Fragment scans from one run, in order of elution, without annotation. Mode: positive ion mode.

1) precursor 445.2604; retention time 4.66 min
m/z = 83.0880 86.0930 101.0574 134.0998 136.0750 156.0760 156.1015 161.1308 180.0964 183.1068 188.0694 199.1784 219.1389 227.1743 228.1787 247.1673 255.2088 273.2194 274.1383 274.2203 302.1437 326.2425 347.1403 351.1815 428.3131 429.3138 430.3300 443.2281
Int. = 6 7 7 5 7 5 28 6 10 5 15 23 7 21 7 5 10 74 6 9 31 15 6 5 100 18 69 6

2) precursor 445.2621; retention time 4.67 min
m/z = 86.0942 128.0665 130.0661 136.0735 147.1127 149.1292 156.0783 156.1003 161.1297 180.1031 188.0705 199.1461 199.1830 205.0970 213.1567 227.1742 250.1424 255.2068 261.0988 262.0721 273.2217 274.2185 289.1095 302.1502 423.2865 428.3131 429.3138 430.3259
Int. = 17 11 10 9 11 10 10 45 16 9 19 13 11 10 9 28 10 19 10 8 32 12 9 47 12 100 21 74

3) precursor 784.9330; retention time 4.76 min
m/z = 133.0847 166.0854 177.1126 199.1441 199.1796 227.1744 228.1841 294.2028 312.2289 326.2420 327.2488 362.2001 376.2297 377.2226 397.3155 425.3121 426.3179 469.2477 475.2795 476.2970 489.3033 491.3057 560.3792 588.3725 589.3785 590.3700 698.3481 784.9336
Int. = 6 7 6 11 19 100 9 7 8 88 20 8 12 7 22 44 18 8 9 11 14 7 15 63 12 7 9 12

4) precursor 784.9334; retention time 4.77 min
m/z = 171.1486 199.1437 199.1801 200.1850 213.1559 227.1739 228.1766 281.2224 313.1502 326.2399 327.2426 362.2062 376.2216 390.2302 397.3133 398.3137 425.3077 426.3097 427.3084 475.2925 489.3039 490.3052 560.3795 588.3734 589.3771 597.3217 698.3610 784.9409
Int. = 6 9 23 5 7 93 9 6 7 100 20 12 4 6 21 7 62 14 4 14 29 6 13 47 16 4 5 15

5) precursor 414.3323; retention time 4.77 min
m/z = 77.0390 85.0287 93.0713 117.0770 120.0845 145.0981 159.1259 160.0753 161.1306 163.1148 167.1657 177.0837 181.1085 189.1605 191.0282 200.1524 203.1480 207.1104 216.0955 226.0732 232.1487 255.1201 267.0364 273.2231 315.0663 333.2109 398.3460 414.3308
Int. = 4 4 6 4 7 5 4 5 8 10 4 4 6 4 6 4 5 4 4 4 5 5 4 6 5 4 6 100

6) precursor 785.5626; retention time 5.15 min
m/z = 123.0829 187.1613 268.1508 290.2104 344.2567 345.2579 361.2830 362.2851 363.2924 365.3183 377.2270 379.2938 380.2988 381.2249 381.3009 449.2952
Int. = 2 2 2 3 10 3 57 10 2 2 3 100 24 4 5 2

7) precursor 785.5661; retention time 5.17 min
m/z = 132.0751 142.0694 164.0788 173.1223 180.1006 181.1234 201.1140 267.1189 277.2178 280.1454 283.1844 293.2108 332.2018 337.1940 361.2770 362.2937 365.3056 370.1422 377.2303 379.2939 380.2955 381.2262 412.2047 455.2248 502.2765 505.2618 593.3288 726.1320
Int. = 9 7 7 8 6 7 6 6 7 9 7 7 8 7 17 15 6 7 9 100 33 10 9 8 7 9 8 7

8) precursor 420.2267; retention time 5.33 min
m/z = 93.0721 119.0841 130.0652 136.0744 143.0870 144.0537 145.0983 164.0681 166.0841 166.9542 169.1027 175.1501 180.0987 199.1485 205.0321 215.1783 227.1760 230.1603 235.1190 249.1245 256.1017 277.1292 280.1125 293.2306 295.1404 296.1456 349.2870 385.3019
Int. = 3 5 23 4 6 4 4 6 20 3 5 3 15 6 4 4 3 3 8 3 4 6 8 3 100 18 4 3

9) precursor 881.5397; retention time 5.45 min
m/z = 187.1109 228.1422 259.1742 261.1930 299.2189 305.2704 321.2621 337.2527 339.2762 355.2608 356.2711 357.2751 358.2819 359.2886 373.2692 374.2719 375.2862 381.1923 381.3154 391.2872 392.2799 399.3193 406.1926 417.3356 475.2067 475.3345 783.6021 879.4686
Int. = 5 3 3 4 3 3 3 5 4 85 13 69 23 5 100 22 9 3 7 4 3 8 3 8 5 5 5 3

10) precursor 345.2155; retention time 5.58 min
m/z = 118.0664 130.0634 146.0589 147.0565 158.0611 160.0615 161.0702 162.0536 168.0772 170.0582 172.0350 184.0739 185.0706 186.0763 187.0853 198.0610 198.0904 199.0837 200.0927 201.0652 201.1016 205.0597 206.0650 216.0613 219.0792 284.2006 285.1947 286.1968
Int. = 17 9 82 38 9 11 24 19 8 34 23 54 36 16 28 9 11 18 12 15 11 9 17 8 17 22 100 18

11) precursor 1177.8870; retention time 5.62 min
m/z = 339.2665 357.2776 358.2820 359.2850 375.2887 376.2939 749.5746 750.5790
Int. = 2 100 26 4 26 5 3 2

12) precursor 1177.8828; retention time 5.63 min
m/z = 339.2640 357.2767 358.2792 359.2844 375.2866 376.2906 749.5730 750.5711 767.5844
Int. = 4 100 31 2 34 8 5 2 2

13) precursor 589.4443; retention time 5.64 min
m/z = 110.0752 115.0749 123.0413 124.0791 158.9701 161.1313 177.1335 178.0937 180.1002 182.0751 183.0591 195.1407 201.1598 221.1434 224.1617 227.1351 257.1324 269.1701 275.2007 303.1667 304.1694 343.1614 357.2740 358.2834 468.2482 577.8908 587.3392 587.3915
Int. = 3 3 5 3 3 6 3 3 38 3 3 3 5 3 3 3 3 3 4 100 3 7 32 13 16 3 3 3

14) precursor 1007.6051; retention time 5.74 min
m/z = 177.1139 181.0832 195.1144 230.1131 313.1416 315.1659 325.1510 326.1498 347.1831 373.2643 448.3056 473.2803 492.2532 506.2982 513.2521 517.3094 525.2665 546.3245 547.2885 554.3021 615.3129 616.3120 616.8046 617.3257 618.3373 619.3446 620.3397 621.3463
Int. = 4 4 3 4 10 23 9 5 5 4 4 4 3 4 4 4 3 4 4 4 80 34 4 100 41 58 20 6

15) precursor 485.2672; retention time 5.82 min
m/z = 99.0835 121.0571 123.0451 139.0720 145.0977 147.0773 154.0909 159.1117 162.1134 163.1180 175.1452 179.1064 192.0294 222.1546 246.1843 247.1392 251.1310 288.1226 299.1432 324.1571 325.1628 342.1703 344.1733 369.1240 408.1649 415.2691 425.8586 426.1833
Int. = 6 6 7 6 6 6 6 10 100 12 6 7 6 6 14 6 6 7 6 10 6 7 6 6 6 7 7 19

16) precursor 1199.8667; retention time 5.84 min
m/z = 415.2786 416.2822 417.2885 807.5704 808.5757 809.5875
Int. = 100 28 3 13 8 2

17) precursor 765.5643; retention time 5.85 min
m/z = 135.1158 149.1323 175.1417 181.1200 189.1621 195.1378 217.1931 223.1647 229.1895 243.2079 244.2148 247.1685 273.1397 321.2524 337.2518 338.2518 339.2637 355.2600 356.2636 357.2752 358.2786 359.2830 373.2009 373.2684 374.2732 375.2850 391.2812 392.2824
Int. = 2 3 4 3 3 3 3 3 3 4 2 3 5 3 11 4 11 39 11 100 24 3 4 39 9 8 12 3

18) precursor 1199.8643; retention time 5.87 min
m/z = 413.2611 414.2580 415.2791 416.2845 417.2842 805.5565 806.5521 807.5665 808.5681
Int. = 5 4 100 28 5 10 8 7 4

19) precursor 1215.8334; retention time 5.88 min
m/z = 305.0831 355.2733 375.2905 376.1114 383.1479 391.2727 399.2130 413.2791 415.2780 431.0834 432.2824 436.3214 437.2552 438.2631 447.2414 648.3816 820.3471 821.5049 821.5476 823.5362 823.8694 824.5353 825.5328 827.5206 827.6049 841.5455 1212.0140 1215.8256
Int. = 5 5 6 8 6 13 6 7 14 7 7 10 10 6 5 7 7 8 10 100 6 52 18 6 8 7 7 27

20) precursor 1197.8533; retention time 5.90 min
m/z = 375.2834 413.2643 414.2638 415.2788 415.8907 416.2834 417.2724 432.2856 433.2964 803.5151 805.5529 806.5551 807.5643 808.5574 809.5334
Int. = 3 33 12 100 2 31 3 3 5 3 16 21 6 6 3

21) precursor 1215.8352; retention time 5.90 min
m/z = 147.0668 227.1097 391.2772 403.1400 821.5195 822.5319 823.4429 823.5391 824.0539 824.5481 825.5559 827.5043 827.5476 1032.5676 1213.8074 1215.8324
Int. = 5 4 5 5 20 14 6 100 4 41 9 4 10 4 6 18

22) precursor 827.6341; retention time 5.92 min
m/z = 137.0560 146.1062 155.0677 309.2596 327.2629 337.2515 339.2664 355.2594 356.2635 357.2774 358.2786 363.2926 373.2704 374.2780 375.2851 381.3087 382.3237 383.3256 391.2785 392.2860 399.3254 400.3253 417.3263 435.3520 437.1889 437.2864 439.2222 439.2605
Int. = 6 6 8 21 6 7 7 61 18 52 8 6 100 18 14 9 7 18 37 24 18 7 12 6 12 12 8 7

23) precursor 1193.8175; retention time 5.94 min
m/z = 413.2624 414.2657 415.2691 431.2763 803.5384 804.5430 805.5463 806.5467
Int. = 100 26 4 3 77 42 11 2

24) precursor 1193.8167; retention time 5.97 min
m/z = 413.2641 414.2667 415.2706 431.2733 803.5391 804.5441 805.5464
Int. = 100 24 5 4 62 35 7

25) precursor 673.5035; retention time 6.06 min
m/z = 109.1042 135.1157 145.1034 149.1325 163.0687 163.1378 181.0785 195.1037 197.0740 199.1453 203.1410 267.2296 309.2570 325.2498 326.2506 335.2306 337.2272 353.2451 354.2396 355.2581 371.1931 371.2520 372.2585 373.2717 374.2706 389.2751 391.1906 411.2486
Int. = 9 10 4 4 4 4 4 4 5 7 4 4 9 40 18 7 5 26 6 9 4 100 18 9 4 6 4 4

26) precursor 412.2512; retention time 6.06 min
m/z = 77.0365 95.0859 98.0610 107.0836 109.0562 119.0844 124.0108 130.0690 135.0765 139.0809 145.0947 149.1007 158.1061 161.1016 173.0893 173.1088 187.1483 194.0813 205.1946 215.1804 218.1329 236.0697 255.1685 264.1163 323.1614 343.1589 357.2672 412.2540
Int. = 10 14 9 10 11 100 10 16 14 13 11 12 9 9 12 12 12 11 14 10 14 9 15 11 9 10 9 79

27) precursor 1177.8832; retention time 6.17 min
m/z = 357.2757 358.2795 359.2867 375.2874 376.2896 393.2982 394.3021 749.5670 750.5737 785.5925 786.5992 787.6029
Int. = 100 24 2 33 13 5 2 3 2 14 6 2

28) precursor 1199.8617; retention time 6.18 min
m/z = 357.2805 410.2693 411.2668 413.2611 414.2661 415.2776 416.2846 417.2796 433.2860 434.2903 456.3011 807.5701 808.5813 809.5851
Int. = 4 3 3 8 3 100 28 6 22 9 3 18 11 5

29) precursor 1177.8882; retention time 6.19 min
m/z = 339.2657 357.2774 358.2805 359.2825 375.2878 376.2920 393.2994 749.5742 785.5939 786.5981
Int. = 3 100 26 3 37 10 4 3 13 7

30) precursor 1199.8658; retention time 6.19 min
m/z = 357.2789 358.2803 413.2652 415.2806 416.2863 417.2886 433.2915 434.2917 807.5770 808.5818 809.5983
Int. = 4 2 4 100 33 6 32 6 17 11 3

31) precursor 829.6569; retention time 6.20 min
m/z = 109.1016 125.0971 135.1205 175.1348 181.0819 201.1646 203.1824 207.1721 229.1529 244.2146 247.1532 299.2515 357.2763 358.2772 363.2991 365.3138 366.3219 373.2716 383.3244 384.3313 385.3296 401.3377 402.3398 419.3541 420.3527 437.3668 439.2173 441.2629
Int. = 8 5 7 7 6 13 8 6 7 5 8 9 100 28 6 12 7 7 71 25 10 78 10 9 6 8 6 6

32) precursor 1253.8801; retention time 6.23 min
m/z = 339.2888 357.2718 415.2815 416.2873 417.2921 434.2806 468.2789 471.2304 471.2668 473.2413 474.2350 475.2392 786.5874 807.5704 808.5253 808.5916 809.5765 829.5574 857.6663 861.4987 865.5284 866.5488
Int. = 4 7 17 3 6 3 5 3 4 100 8 5 3 11 4 13 10 4 3 3 21 5

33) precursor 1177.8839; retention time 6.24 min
m/z = 339.2641 357.2747 358.2781 359.2813 375.2852 376.2886 393.2953 767.5768 768.5806 785.5872 786.5908 787.5933 788.5944
Int. = 3 88 21 3 44 12 6 11 5 100 53 14 2

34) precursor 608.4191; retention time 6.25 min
m/z = 125.0641 133.0871 175.1483 190.1666 195.1364 197.0700 213.1059 215.1655 217.1060 218.1778 221.1465 229.1920 243.2084 247.1826 249.1855 295.2297 332.1768 339.2699 357.2750 358.2784 359.2781 403.2663 412.2362 413.2274 431.2572 449.2522 467.2556 468.2569
Int. = 3 3 3 3 3 4 5 6 3 3 3 3 5 3 5 3 3 5 100 19 5 3 3 3 4 8 3 5

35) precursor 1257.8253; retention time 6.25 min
m/z = 358.2854 410.3181 473.2356 474.2372 475.2385 476.2434 477.2998 666.7277 807.5604 830.5630 863.5754 865.5234 866.5444 867.5171 939.6058
Int. = 9 6 100 33 33 10 5 6 9 6 7 30 14 11 8

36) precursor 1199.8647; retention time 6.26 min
m/z = 415.2778 416.2804 417.2847 433.2875 434.2899 807.5686 808.5721 809.5748 810.5772
Int. = 100 26 4 16 3 99 51 13 2

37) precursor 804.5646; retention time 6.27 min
m/z = 357.2781 358.2816 375.2877 410.3259 411.3286 415.2808 416.2844 433.2928 434.2983 608.4202 608.9203
Int. = 16 5 5 14 4 100 14 15 2 4 4

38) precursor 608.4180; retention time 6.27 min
m/z = 118.0855 161.1321 170.1199 171.0778 181.1208 197.1449 201.1582 215.1324 217.1051 223.0903 235.1724 264.2225 275.2016 287.1581 295.1516 321.2631 339.2741 357.2768 358.2798 359.2793 412.2688 431.2487 449.2515 450.2642 467.2706 590.4024 599.4219 608.4199
Int. = 3 3 3 3 3 3 3 3 3 3 7 3 4 3 3 4 6 100 19 8 6 5 10 3 3 3 3 5

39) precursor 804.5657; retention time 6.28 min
m/z = 357.2760 358.2763 375.2858 410.3219 411.3253 415.2780 416.2820 433.2889 434.2906 608.4184 608.9138
Int. = 18 4 7 10 3 100 15 16 3 3 3

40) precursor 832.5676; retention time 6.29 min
m/z = 182.0866 215.1736 219.1368 229.0420 268.2636 274.2295 299.2573 300.2602 321.2530 357.2782 358.2777 365.3183 366.3210 379.2214 383.3281 384.3372 401.3424 421.2996 422.2685 438.3511 439.1867 439.2691 440.2753 441.2054 441.2801 442.2563 443.2201 443.3114
Int. = 3 4 4 4 5 3 55 16 3 22 6 8 12 8 24 3 13 4 18 4 3 5 100 4 32 5 4 4

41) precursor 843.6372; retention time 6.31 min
m/z = 159.1199 235.1671 247.1642 357.2784 358.2890 359.2838 365.3191 373.2712 379.3043 383.3304 384.3342 392.2467 395.2945 396.2939 397.3103 398.3150 399.3193 401.3320 415.3223 416.3244 417.3334 435.2489 449.2895 451.2975 453.2822 455.2170 455.3875 471.2171
Int. = 3 2 2 21 6 2 3 2 3 8 3 3 3 2 93 27 9 4 100 26 3 3 6 3 2 3 5 2

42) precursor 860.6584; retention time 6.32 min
m/z = 193.1494 221.1597 288.2124 294.0801 397.3105 398.3095 413.2648 413.2974 415.2712 415.3202 416.3204 417.3295 429.1745 433.3311 464.2566 465.2679 466.3524 467.1741 468.3697 469.3700 470.2511 470.3884 471.1713 471.2141 471.3185 473.2562 473.3233 474.3273
Int. = 4 4 4 4 58 27 20 8 4 100 24 9 4 7 4 4 7 5 82 32 4 7 4 11 7 4 47 7

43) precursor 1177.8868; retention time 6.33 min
m/z = 339.2689 357.2773 358.2815 359.2791 373.2745 374.2787 375.2879 376.2930 393.3002 767.5832 768.5844 783.5709 784.5760 785.5893 786.5953 787.6021
Int. = 4 100 25 4 6 3 43 11 5 5 3 8 5 45 21 4

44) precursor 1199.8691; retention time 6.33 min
m/z = 413.2659 414.2717 415.2818 416.2856 417.2775 433.2911 434.3028 805.5618 806.5791 807.5776 808.5815 809.5923
Int. = 100 24 78 18 2 12 4 13 5 47 17 5

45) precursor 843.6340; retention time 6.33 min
m/z = 145.1012 195.1349 216.1841 241.1947 255.2084 287.1948 301.2139 355.2642 357.2755 358.2862 365.3251 373.2737 383.3219 395.2975 397.3089 398.3099 399.3001 399.3186 400.3398 413.2981 415.3173 416.3193 417.3257 449.2934 450.2968 451.2184 455.2223
Int. = 2 2 2 4 3 6 3 6 11 4 2 5 4 4 98 34 3 4 3 5 100 31 11 4 4 4 3

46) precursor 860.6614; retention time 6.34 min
m/z = 159.0892 159.1236 395.2333 397.3081 398.3111 399.3058 408.3067 413.2650 414.2794 415.3206 416.3240 417.3274 433.3283 434.3477 435.2516 463.2688 466.3568 467.3226 468.3714 469.3705 470.3646 471.2266 471.3012 472.2361 472.3036 473.2285 473.3206 474.3362
Int. = 4 4 3 68 19 8 6 30 5 100 36 9 5 4 4 3 5 4 96 28 4 19 9 3 5 9 84 12

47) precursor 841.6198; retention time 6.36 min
m/z = 137.0574 209.0757 209.1605 223.1612 249.1827 299.2565 302.2296 335.1197 357.2722 382.3405 387.2301 389.1934 393.2116 393.2538 397.3080 398.3135 399.3166 400.3120 413.3030 414.2998 415.3167 415.3730 416.3209 417.3194 433.3301 449.1791 449.2900 487.3323
Int. = 4 4 3 3 3 3 3 4 9 3 3 3 3 4 95 18 4 3 8 4 100 3 18 6 4 3 7 4

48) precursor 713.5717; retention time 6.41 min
m/z = 135.1147 137.1303 147.1158 175.1490 203.1771 209.0749 221.1496 229.1953 244.2144 247.1673 255.2127 263.2007 275.1998 285.2579 286.2576 301.2130 337.1134 337.2537 339.2766 355.2631 356.2652 357.2780 358.2797 359.2820 373.2748 374.2758 391.2294 401.2307
Int. = 5 4 9 5 6 5 4 5 3 3 3 4 5 8 3 6 5 10 16 37 5 100 19 6 8 4 4 4

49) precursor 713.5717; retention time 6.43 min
m/z = 135.1175 147.1162 149.0948 149.1359 163.1504 175.1433 195.0987 195.1371 197.0762 203.1796 207.1426 211.9282 215.1771 243.2110 247.1714 285.2581 293.1417 337.2492 339.2683 341.1555 355.2596 356.2656 357.2794 358.2813 359.2867 360.2952 373.2722 375.2873
Int. = 11 5 3 3 4 3 4 4 3 4 4 3 7 5 4 7 3 4 8 3 22 6 100 26 3 3 12 4

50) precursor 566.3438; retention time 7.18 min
m/z = 86.0994 89.0616 93.0749 123.0387 123.0779 123.1154 137.1035 146.0583 149.1341 161.1282 166.0972 174.0516 175.0528 175.1488 191.0985 192.0609 193.0683 199.1411 221.1434 235.1604 275.1988 303.1660 319.1747 325.1591 342.2764 357.2764 445.3090 563.3682
Int. = 7 7 7 6 11 7 7 100 11 11 7 29 7 18 7 19 8 6 8 6 9 11 7 10 8 11 7 14

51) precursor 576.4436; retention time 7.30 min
m/z = 103.0799 113.0936 137.1396 149.1327 155.1080 157.1215 177.1626 182.0837 191.1768 195.1387 205.1610 209.1523 211.0928 223.1719 245.2280 249.1886 263.2014 277.2165 301.1365 323.2781 341.2776 353.2192 359.2913 360.2995 367.3363 381.2728 399.2861 400.2907
Int. = 7 6 6 16 6 6 12 6 12 8 7 9 8 6 6 9 6 9 8 12 12 7 61 28 6 20 100 35

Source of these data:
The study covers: Homo sapiens, Bacteria
Instrument: Orbitrap Fusion
Study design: Fecal samples from patients with ulcerative colitis of varying endoscopic severity were profiled by metabolomics and TMT metaproteomics. The design compares severity groups (UC 1 to 5) based on clinical endoscopic scores.
Preparation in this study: Fecal samples; TMT MS3 quantitative proteomics on Orbitrap Fusion; metabolomics by LC-MS/MS on Bruker Maxis qTOF.
Study: UC Severity Multiomics MSV000082094
